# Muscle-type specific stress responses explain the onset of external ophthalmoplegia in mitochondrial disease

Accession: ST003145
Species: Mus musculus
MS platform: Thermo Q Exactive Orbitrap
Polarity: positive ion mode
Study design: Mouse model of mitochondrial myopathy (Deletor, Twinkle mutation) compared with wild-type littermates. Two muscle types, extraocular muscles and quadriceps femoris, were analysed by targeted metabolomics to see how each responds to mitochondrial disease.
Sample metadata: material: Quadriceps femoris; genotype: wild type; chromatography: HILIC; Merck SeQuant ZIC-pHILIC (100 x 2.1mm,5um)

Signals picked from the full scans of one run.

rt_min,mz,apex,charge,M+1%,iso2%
9.45,481.252,2.6e7,1,29,4
9.45,519.208,2.4e7,1,22,8
9.47,241.130,2.0e9,1,10,1
9.47,279.085,1.4e8,1,10,8
9.47,557.164,1.9e7,1,26,14
9.47,595.119,1.2e7,1,26,27
9.47,323.075,4.4e6,-,-,-
9.47,96.068,4.3e6,-,-,-
9.49,242.127,2.6e7,-,-,-
9.49,153.066,2.8e6,-,-,-
9.57,120.066,4.1e7,-,-,-
9.57,276.192,2.7e7,1,14,-
9.57,90.055,2.7e6,-,-,-
9.61,195.977,4.5e6,-,-,-
9.62,212.095,1.6e7,1,10,-
9.62,74.060,5.0e6,1,3,-
9.62,233.933,4.6e6,1,5,22
9.64,250.051,7.6e6,1,8,-
9.64,102.055,4.5e6,1,5,-
9.66,94.930,3.8e7,-,-,-
9.66,96.928,5.4e6,-,-,-
9.68,176.875,1.0e8,-,-,-
9.68,178.874,2.2e7,-,-,-
9.68,314.788,8.7e6,-,-,-
9.68,376.788,4.7e6,-,-,-
9.70,232.842,9.5e6,-,-,-
9.70,276.832,7.5e6,1,3,28
9.70,256.093,7.2e6,1,13,-
9.70,316.786,3.1e6,-,-,-
9.74,96.928,4.4e6,-,-,-
9.78,339.846,4.5e6,-,-,-
9.80,296.066,5.7e7,1,7,7
9.80,201.934,4.7e7,1,2,14
9.80,163.978,3.4e7,-,-,-
9.80,257.900,1.1e7,-,-,-
9.82,364.904,1.1e7,-,-,-
9.82,326.948,5.5e6,-,-,-
9.82,489.919,3.9e6,-,-,-
9.82,366.902,2.8e6,-,-,-
9.82,245.924,2.7e6,-,-,-
9.84,258.110,4.2e8,1,8,1
9.84,451.963,8.3e6,1,9,27
9.84,576.978,3.0e6,1,23,34
9.88,163.978,6.2e7,1,3,6
9.88,414.007,1.8e7,1,9,23
9.88,132.065,5.9e6,1,7,-
9.88,288.992,3.0e6,-,-,-
9.88,126.016,2.8e6,-,-,-
9.90,539.022,1.7e7,1,13,22
9.90,167.049,9.6e6,1,6,-
9.90,126.026,5.6e6,-,-,-
9.90,664.036,4.1e6,1,27,27
9.95,132.077,2.7e9,-,-,-
9.95,126.022,5.5e8,1,2,5
9.95,251.037,1.1e8,1,4,9
9.95,376.051,2.9e7,1,9,14
9.95,501.066,2.2e7,1,11,18
9.95,143.049,2.0e7,1,3,-
9.95,626.081,9.8e6,1,15,18
9.95,518.093,7.7e6,1,11,22
9.95,108.011,6.4e6,-,-,-
9.95,393.078,5.5e6,-,-,-
9.95,127.021,5.1e6,-,-,-
9.97,133.074,4.0e7,-,-,-
9.99,632.135,5.3e6,-,-,-
10.01,507.121,1.6e7,1,13,14
10.01,215.070,5.5e6,-,-,-
10.01,420.062,3.4e6,-,-,-
10.03,132.071,2.9e7,-,-,-
10.03,257.091,6.3e6,-,-,-
10.05,114.066,8.6e6,-,-,-
10.05,132.088,4.5e6,-,-,-
10.05,132.034,3.8e6,-,-,-
10.07,513.176,1.4e7,1,18,10
10.07,132.069,1.1e7,-,-,-
10.07,638.190,5.2e6,1,21,-
10.11,132.077,4.9e9,1,0,-
10.11,263.146,3.3e8,1,8,1
10.11,90.055,7.1e7,1,3,-
10.11,519.231,1.7e7,1,25,-
10.11,644.245,5.9e6,1,21,16
10.11,650.299,4.2e6,1,22,-
10.11,388.161,2.7e6,-,-,-
10.11,775.313,2.7e6,-,-,-
10.13,133.074,5.3e7,1,6,-
10.13,525.285,1.1e7,1,17,-
10.13,264.143,6.7e6,-,-,-
10.15,133.080,2.2e8,1,2,1
10.15,72.055,4.2e6,-,-,-
10.17,132.073,4.1e7,-,-,-
10.17,132.082,3.5e7,-,-,-
10.17,114.066,1.8e7,1,7,-
10.17,132.118,1.1e7,-,-,-
10.17,132.067,8.4e6,-,-,-
10.19,426.117,5.8e6,-,-,-
10.19,87.079,3.4e6,-,-,-
10.19,557.186,3.0e6,-,-,-
10.21,170.033,3.7e7,1,5,8
10.21,132.084,1.8e7,-,-,-
10.21,131.916,3.6e6,-,-,-
10.22,439.161,3.4e6,-,-,-
10.24,201.934,3.8e6,-,-,-
10.26,222.988,3.5e6,-,-,-
10.28,147.076,1.5e8,1,5,1
10.28,130.050,8.1e7,1,6,-
10.28,346.047,2.2e7,1,12,12
10.28,84.044,4.7e6,-,-,-
10.28,88.112,3.5e6,-,-,-
10.30,308.091,1.3e8,1,10,4
10.30,185.032,1.2e7,1,5,8
10.30,133.061,1.1e7,-,-,-
10.32,384.003,3.2e6,-,-,-
10.36,257.124,6.8e6,1,8,-
10.36,146.092,6.6e6,-,-,-
10.36,94.930,4.7e6,-,-,-
10.38,106.086,4.1e7,1,5,-
10.42,146.092,8.7e6,1,6,-
10.42,303.026,2.8e6,-,-,-
10.44,110.071,3.0e6,-,-,-
10.46,184.073,9.4e7,1,6,1
10.46,265.070,4.0e7,1,9,8
10.48,148.060,3.8e7,1,6,-
10.48,227.129,4.1e6,-,-,-
10.48,410.180,3.0e6,1,16,-
10.50,114.061,6.8e6,-,-,-
10.50,491.176,5.0e6,1,21,-
10.51,227.114,1.4e9,1,10,-
10.51,453.220,5.4e7,1,21,4
10.51,271.104,5.4e7,1,10,1
10.51,210.087,3.8e7,1,10,-
10.51,198.087,1.3e7,1,10,-
10.51,181.108,1.2e7,1,8,-
10.51,110.071,6.6e6,1,4,-
10.51,209.103,5.4e6,-,-,-
10.51,164.082,3.3e6,1,12,-
10.53,228.111,2.0e7,-,-,-
10.55,216.063,3.1e6,-,-,-
10.57,90.055,2.6e7,1,3,-
10.57,104.071,5.9e6,-,-,-
10.59,110.071,4.3e6,-,-,-
10.61,158.154,6.5e6,-,-,-
10.61,245.113,3.8e6,-,-,-
10.65,132.077,9.6e8,1,0,-
10.65,133.080,4.2e7,1,2,-
10.65,126.022,1.8e7,-,-,-
10.65,241.130,8.1e6,1,10,-
10.67,76.039,1.4e7,-,-,-
10.69,132.077,1.4e8,1,1,1
10.69,106.050,3.4e7,1,3,1
10.69,90.055,9.9e6,-,-,-
10.69,83.060,5.8e6,1,4,-
10.69,104.071,4.8e6,-,-,-
10.69,170.092,3.9e6,1,10,-
10.75,156.077,4.7e7,1,7,1
10.75,76.039,4.3e7,1,2,-
10.77,489.115,2.7e7,1,16,3
10.77,134.045,1.4e7,1,4,-
10.79,212.095,3.5e7,1,7,5
10.79,214.059,3.4e6,1,6,8
10.81,218.114,1.7e7,1,8,1
10.82,176.103,1.8e8,1,6,1
10.82,159.077,6.3e7,1,6,1
10.88,231.098,3.5e6,1,12,-
10.92,325.043,7.8e6,1,9,3
10.94,156.077,2.5e7,-,-,-
10.94,360.150,2.3e7,1,13,3
10.94,168.044,6.1e6,1,3,5
10.94,174.149,5.6e6,1,10,-
10.98,118.061,1.9e7,1,3,-
10.98,74.096,8.6e6,-,-,-
10.98,104.071,5.8e6,-,-,-
10.98,118.086,5.4e6,-,-,-
10.98,83.060,4.8e6,-,-,-
11.10,83.060,3.9e6,-,-,-
11.17,349.054,3.2e8,1,11,2
11.17,137.046,1.1e8,1,6,-
11.17,697.101,4.7e7,1,24,6
11.17,97.028,3.7e6,1,6,-
11.21,579.074,2.9e6,1,24,5
11.35,74.097,4.9e6,-,-,-
11.35,114.066,2.9e6,-,-,-
11.35,324.059,2.9e6,1,10,-
11.35,83.060,2.7e6,-,-,-
11.41,522.203,5.4e6,-,-,-
11.59,74.097,4.2e6,-,-,-
11.62,132.077,8.3e7,1,4,-
11.62,156.077,4.5e6,-,-,-
11.64,74.096,8.3e6,-,-,-
11.64,114.066,3.6e6,-,-,-
11.66,83.060,4.0e6,-,-,-
11.72,156.077,5.1e6,-,-,-
11.80,74.097,5.2e6,-,-,-
11.88,74.096,7.3e6,-,-,-
11.88,83.060,2.7e6,-,-,-
11.92,364.065,1.4e7,1,10,2
11.96,205.118,3.9e6,1,8,-
12.02,242.642,3.3e6,2,24,-
12.12,305.098,8.7e6,1,12,2
12.14,74.096,9.2e6,-,-,-
12.14,132.077,8.9e6,-,-,-
